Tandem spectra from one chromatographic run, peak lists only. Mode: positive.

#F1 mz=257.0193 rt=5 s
84.9599 ... 21
111.0894 ... 100
115.9792 ... 6
145.8886 ... 5
189.0322 ... 21
223.1380 ... 5

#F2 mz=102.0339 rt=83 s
56.9654 ... 22
60.0451 ... 4
60.9583 ... 4
71.9523 ... 13
74.0607 ... 5
78.9976 ... 2
79.0185 ... 6
84.9381 ... 2
84.9599 ... 100
97.0077 ... 16

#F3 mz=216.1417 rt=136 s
80.9481 ... 100
90.9774 ... 13
92.0532 ... 6
92.9008 ... 7
125.9813 ... 5
133.9277 ... 28
151.9378 ... 69
175.9485 ... 6
216.1429 ... 32

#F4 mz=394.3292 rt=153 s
110.0006 ... 2
129.0341 ... 2
333.2887 ... 3
386.8880 ... 2
394.3295 ... 100

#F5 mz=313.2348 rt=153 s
53.9342 ... 4
65.9509 ... 5
87.9770 ... 5
89.0603 ... 5
242.2622 ... 5
313.2349 ... 100

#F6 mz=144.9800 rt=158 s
62.9295 ... 19
80.9396 ... 1
100.1122 ... 4
103.9557 ... 12
121.9663 ... 100
122.9698 ... 2
144.9823 ... 6

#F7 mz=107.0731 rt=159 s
64.9779 ... 11
65.0389 ... 7
66.0344 ... 7
79.0546 ... 15
80.0497 ... 8
91.0545 ... 12
107.0730 ... 100

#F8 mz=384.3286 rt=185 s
63.9012 ... 3
92.0526 ... 13
104.9450 ... 3
108.9077 ... 3
371.4131 ... 3
384.3296 ... 100

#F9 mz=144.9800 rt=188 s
62.9295 ... 17
103.9557 ... 12
121.9662 ... 100
144.9823 ... 7

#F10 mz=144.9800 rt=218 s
62.9295 ... 18
103.9557 ... 12
120.9652 ... 2
121.9663 ... 100
144.9823 ... 8

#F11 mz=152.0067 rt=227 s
78.9990 ... 6
88.0044 ... 100
89.0021 ... 14
97.0097 ... 54
98.0074 ... 9
100.0141 ... 14
111.0204 ... 21
115.9642 ... 20
133.9746 ... 12
138.9804 ... 11

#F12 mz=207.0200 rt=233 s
115.9641 ... 100
116.9723 ... 6
133.9747 ... 31
156.9905 ... 5
165.9910 ... 8
184.0016 ... 12

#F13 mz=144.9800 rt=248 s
62.9295 ... 17
80.9395 ... 1
103.9556 ... 13
121.9662 ... 100
122.9697 ... 1
131.9618 ... 1
144.9823 ... 6

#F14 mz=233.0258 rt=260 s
73.0288 ... 5
87.9771 ... 51
104.0084 ... 100
105.0039 ... 8
105.9083 ... 4
147.0147 ... 26
177.8187 ... 5
221.9118 ... 5

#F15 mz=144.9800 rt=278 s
62.9295 ... 19
80.9395 ... 1
103.9556 ... 13
121.9662 ... 100
122.9700 ... 1
144.9822 ... 7

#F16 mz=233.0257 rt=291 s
68.0131 ... 6
87.9771 ... 54
91.0638 ... 7
104.0085 ... 100
105.0039 ... 11
106.1061 ... 6
147.0144 ... 30

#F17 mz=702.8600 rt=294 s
90.9767 ... 63
100.0304 ... 4
158.9642 ... 51
226.9516 ... 100
294.9398 ... 7
362.9279 ... 6
379.9225 ... 3
586.9478 ... 4

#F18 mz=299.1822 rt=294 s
50.0741 ... 4
121.9669 ... 6
162.9987 ... 24
225.8207 ... 6
299.1830 ... 100

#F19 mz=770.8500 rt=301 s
77.9903 ... 4
90.9768 ... 55
95.9696 ... 5
158.9640 ... 49
226.9519 ... 100
362.9265 ... 8
718.2334 ... 5

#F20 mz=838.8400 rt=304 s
90.9767 ... 55
91.9133 ... 9
144.1579 ... 7
158.9642 ... 48
226.9520 ... 100
305.8496 ... 8
319.9018 ... 7
362.9263 ... 8
391.7100 ... 7
430.9150 ... 9

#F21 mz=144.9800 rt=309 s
62.9295 ... 18
80.9395 ... 1
103.9556 ... 12
121.9662 ... 100
122.9698 ... 1
144.9823 ... 6

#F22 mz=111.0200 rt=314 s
69.0452 ... 100
70.0656 ... 46
88.0044 ... 20

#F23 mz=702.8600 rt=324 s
61.9793 ... 3
90.9767 ... 60
158.9643 ... 71
225.9879 ... 3
226.9517 ... 100
226.9727 ... 4
294.9411 ... 11
362.9280 ... 11
369.6752 ... 3
549.6140 ... 3

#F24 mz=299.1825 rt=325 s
52.9901 ... 6
157.8831 ... 8
162.9967 ... 8
253.1778 ... 11
265.7666 ... 6
299.1828 ... 100

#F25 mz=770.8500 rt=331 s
90.9768 ... 64
134.0435 ... 4
158.9642 ... 59
162.1994 ... 4
226.9518 ... 100
240.8489 ... 4
294.9379 ... 8
362.9274 ... 15
407.4156 ... 4
516.3649 ... 5

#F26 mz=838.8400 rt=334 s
88.9621 ... 4
90.9769 ... 45
158.9645 ... 58
226.9517 ... 100
294.9377 ... 4
362.9273 ... 16
455.2492 ... 5
529.6740 ... 5
545.4623 ... 5
700.0258 ... 5

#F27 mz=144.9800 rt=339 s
62.9295 ... 19
103.9556 ... 12
121.9662 ... 100
122.9696 ... 1
144.9822 ... 6

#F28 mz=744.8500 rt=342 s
56.0113 ... 4
64.9779 ... 64
90.9767 ... 5
98.0136 ... 5
200.9523 ... 100
336.9283 ... 24
542.3193 ... 5

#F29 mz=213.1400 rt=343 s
58.9745 ... 2
88.0761 ... 4
129.0479 ... 22
131.0273 ... 4
145.0428 ... 32
179.1012 ... 5
195.1313 ... 20
197.1106 ... 10
213.1419 ... 100

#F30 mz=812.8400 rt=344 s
64.9778 ... 53
96.0356 ... 7
158.9637 ... 8
200.9525 ... 100
216.1810 ... 7
336.9284 ... 14
358.1974 ... 7
429.8875 ... 9
437.2798 ... 7
740.5924 ... 9

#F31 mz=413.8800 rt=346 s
54.0795 ... 2
58.9213 ... 3
64.9779 ... 20
90.9768 ... 100
127.0745 ... 3
158.9640 ... 27
277.9110 ... 4
286.3203 ... 3

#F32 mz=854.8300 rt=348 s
64.9779 ... 39
90.9769 ... 15
158.9646 ... 8
174.9532 ... 100
200.9523 ... 59
226.9521 ... 18
242.9406 ... 24
310.9276 ... 43
378.9169 ... 30
446.9053 ... 6

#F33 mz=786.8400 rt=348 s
64.9779 ... 42
90.9767 ... 13
91.9104 ... 5
158.9641 ... 12
174.9533 ... 100
200.9526 ... 49
226.9520 ... 13
242.9400 ... 24
310.9281 ... 36
378.9162 ... 26

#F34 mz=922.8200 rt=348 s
64.9778 ... 50
90.9771 ... 28
158.9648 ... 9
174.9530 ... 100
200.9522 ... 67
226.9522 ... 18
242.9398 ... 31
310.9269 ... 34
378.9177 ... 24
446.9028 ... 5

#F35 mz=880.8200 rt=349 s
64.9779 ... 42
90.9769 ... 15
102.9346 ... 2
158.9644 ... 10
200.9525 ... 100
226.9516 ... 8
336.9278 ... 26
381.4008 ... 3
404.9122 ... 5
615.8298 ... 3

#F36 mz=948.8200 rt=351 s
64.9779 ... 42
90.9767 ... 12
158.9639 ... 7
200.9524 ... 100
226.9522 ... 10
243.2602 ... 7
336.9279 ... 25
407.4474 ... 6
771.9753 ... 7
821.8834 ... 7

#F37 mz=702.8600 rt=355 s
64.9780 ... 2
90.9768 ... 49
158.9643 ... 60
192.2424 ... 2
226.9518 ... 100
294.9375 ... 3
306.3532 ... 2
362.9267 ... 12
395.9716 ... 2
631.3536 ... 3

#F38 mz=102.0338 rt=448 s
56.9653 ... 25
60.0450 ... 6
60.9582 ... 2
71.9522 ... 17
72.9377 ... 2
74.0606 ... 4
83.9302 ... 2
84.9599 ... 100
88.0237 ... 2
97.0078 ... 13

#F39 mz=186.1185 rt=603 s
79.0213 ... 20
84.9599 ... 67
88.0217 ... 36
93.0369 ... 22
112.9931 ... 17
117.8677 ... 19
121.9664 ... 78
163.1154 ... 85
170.1099 ... 20
186.1189 ... 100

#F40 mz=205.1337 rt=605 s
62.0470 ... 6
113.9637 ... 67
116.0531 ... 8
131.9747 ... 31
135.8327 ... 6
205.1345 ... 100

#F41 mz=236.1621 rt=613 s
90.9768 ... 39
111.8477 ... 6
119.0861 ... 6
181.8199 ... 6
193.9812 ... 6
236.1622 ... 100

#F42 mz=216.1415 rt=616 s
74.0968 ... 6
80.9480 ... 59
90.9767 ... 25
92.0529 ... 19
92.9000 ... 6
133.9276 ... 32
151.9375 ... 78
153.1317 ... 6
176.1463 ... 10
216.1416 ... 100

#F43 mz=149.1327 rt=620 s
55.0448 ... 56
55.9802 ... 53
58.9989 ... 50
67.9355 ... 57
86.0068 ... 80
93.0699 ... 68
121.0287 ... 91
149.1324 ... 100

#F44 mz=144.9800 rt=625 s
62.9295 ... 19
100.1121 ... 1
103.9556 ... 12
121.9662 ... 100
122.9701 ... 1
144.9822 ... 6

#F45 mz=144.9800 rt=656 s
62.9295 ... 18
103.9556 ... 12
121.9662 ... 100
144.9821 ... 6

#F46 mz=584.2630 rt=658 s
95.0840 ... 3
151.0238 ... 3
227.1185 ... 12
271.1107 ... 4
286.1312 ... 43
298.1327 ... 5
299.1390 ... 100
300.1433 ... 5
365.2860 ... 3
464.0349 ... 3

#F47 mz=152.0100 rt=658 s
61.0922 ... 9
88.0043 ... 100
97.0096 ... 73
100.0140 ... 11
111.0202 ... 53
111.0550 ... 10
115.9639 ... 19
130.1538 ... 9
133.9748 ... 11

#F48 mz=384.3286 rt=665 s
92.0531 ... 14
100.9583 ... 3
116.9537 ... 3
132.8935 ... 3
141.9036 ... 3
323.1245 ... 4
384.3291 ... 100

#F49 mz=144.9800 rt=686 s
62.9295 ... 18
103.9557 ... 11
121.9662 ... 100
144.9822 ... 6

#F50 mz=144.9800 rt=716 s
62.9295 ... 18
103.9557 ... 10
121.9662 ... 100
144.9823 ... 7

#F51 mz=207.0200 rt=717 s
115.9642 ... 100
116.9717 ... 4
133.9748 ... 30
138.9807 ... 1
156.9910 ... 5
165.9912 ... 9
184.0014 ... 13

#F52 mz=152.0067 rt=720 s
88.0044 ... 100
89.0021 ... 11
97.0096 ... 45
98.0073 ... 8
100.0139 ... 14
111.0199 ... 15
115.9640 ... 20
117.9596 ... 2
133.9748 ... 11
138.9802 ... 9

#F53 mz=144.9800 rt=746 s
62.9295 ... 17
103.9556 ... 12
121.9662 ... 100
122.9701 ... 1
144.9823 ... 6

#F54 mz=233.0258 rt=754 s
54.0278 ... 5
56.0510 ... 5
87.9771 ... 54
104.0081 ... 100
105.0034 ... 9
147.0144 ... 27

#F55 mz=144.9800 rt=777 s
62.9295 ... 18
103.9556 ... 13
121.9662 ... 100
122.9698 ... 1
144.9821 ... 6

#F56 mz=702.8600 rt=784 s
90.9766 ... 63
91.9119 ... 7
152.0798 ... 4
158.9643 ... 77
198.7803 ... 4
226.9519 ... 100
293.7769 ... 4
352.8777 ... 4
362.9297 ... 7
462.1737 ... 5

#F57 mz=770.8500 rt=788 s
90.9767 ... 67
118.1033 ... 5
158.9643 ... 78
226.9520 ... 100
281.0991 ... 6
294.9398 ... 8
362.9272 ... 6
633.6310 ... 6

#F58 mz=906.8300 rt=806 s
76.0499 ... 6
90.9769 ... 22
158.9639 ... 50
226.9518 ... 100
319.9689 ... 7
371.0408 ... 7
373.2063 ... 7
469.4393 ... 7

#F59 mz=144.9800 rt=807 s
62.9295 ... 18
103.9556 ... 13
121.9662 ... 100
122.9699 ... 1
144.9822 ... 6

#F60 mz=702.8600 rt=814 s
90.9767 ... 51
120.0805 ... 2
122.1427 ... 2
158.9642 ... 62
201.0300 ... 2
226.9518 ... 100
226.9732 ... 4
294.9385 ... 7
362.9274 ... 13
512.3194 ... 3

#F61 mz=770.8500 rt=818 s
64.9632 ... 3
90.9768 ... 50
158.9641 ... 55
170.7863 ... 3
215.9733 ... 3
226.9518 ... 100
294.9391 ... 3
362.9261 ... 5
468.5693 ... 3
729.9933 ... 3

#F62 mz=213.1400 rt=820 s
58.9825 ... 4
91.0545 ... 6
129.0483 ... 22
145.0431 ... 24
148.9355 ... 5
179.1004 ... 6
195.1319 ... 11
213.1423 ... 100

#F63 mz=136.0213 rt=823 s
57.0135 ... 2
65.9342 ... 2
91.9096 ... 3
91.9144 ... 3
94.0653 ... 5
107.0856 ... 3
108.0561 ... 2
119.0606 ... 3
119.0867 ... 2
136.0217 ... 100

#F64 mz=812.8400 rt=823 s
52.0056 ... 4
64.9777 ... 49
200.9521 ... 100
336.9268 ... 12
408.7972 ... 9
480.7115 ... 6

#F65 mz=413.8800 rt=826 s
64.9779 ... 24
89.0275 ... 3
90.9767 ... 100
158.9645 ... 27
210.9077 ... 4
277.9091 ... 5
301.1430 ... 4
343.3606 ... 4

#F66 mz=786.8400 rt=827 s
64.9779 ... 45
90.9769 ... 6
158.9633 ... 6
174.9533 ... 100
200.9529 ... 50
242.9408 ... 19
310.9269 ... 39
378.9160 ... 22
396.3615 ... 5
446.9025 ... 7

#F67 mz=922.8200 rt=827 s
64.9778 ... 30
90.9769 ... 6
174.9530 ... 100
200.9521 ... 61
226.9534 ... 6
242.9408 ... 10
310.9282 ... 20
378.9140 ... 7
524.6050 ... 6
640.8537 ... 6

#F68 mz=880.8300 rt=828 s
64.9779 ... 46
90.9766 ... 5
158.9645 ... 4
200.9524 ... 100
336.9271 ... 24
471.5072 ... 3
570.9317 ... 3
680.9419 ... 3
762.2877 ... 3
845.4647 ... 3

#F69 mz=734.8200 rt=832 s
64.9778 ... 42
90.9764 ... 9
91.9113 ... 15
190.9236 ... 7
200.9522 ... 100
326.8987 ... 8
336.9279 ... 7
377.0169 ... 5
394.8868 ... 8
438.8626 ... 6

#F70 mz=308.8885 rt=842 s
55.0455 ... 5
61.0935 ... 5
90.9768 ... 100
113.9643 ... 6
128.9648 ... 6
244.7424 ... 7
244.8703 ... 12
261.8828 ... 9
262.8795 ... 64
285.8955 ... 8

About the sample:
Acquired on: Q Exactive
Run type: blank
Dataset: ONR Primary - Rat - fecal
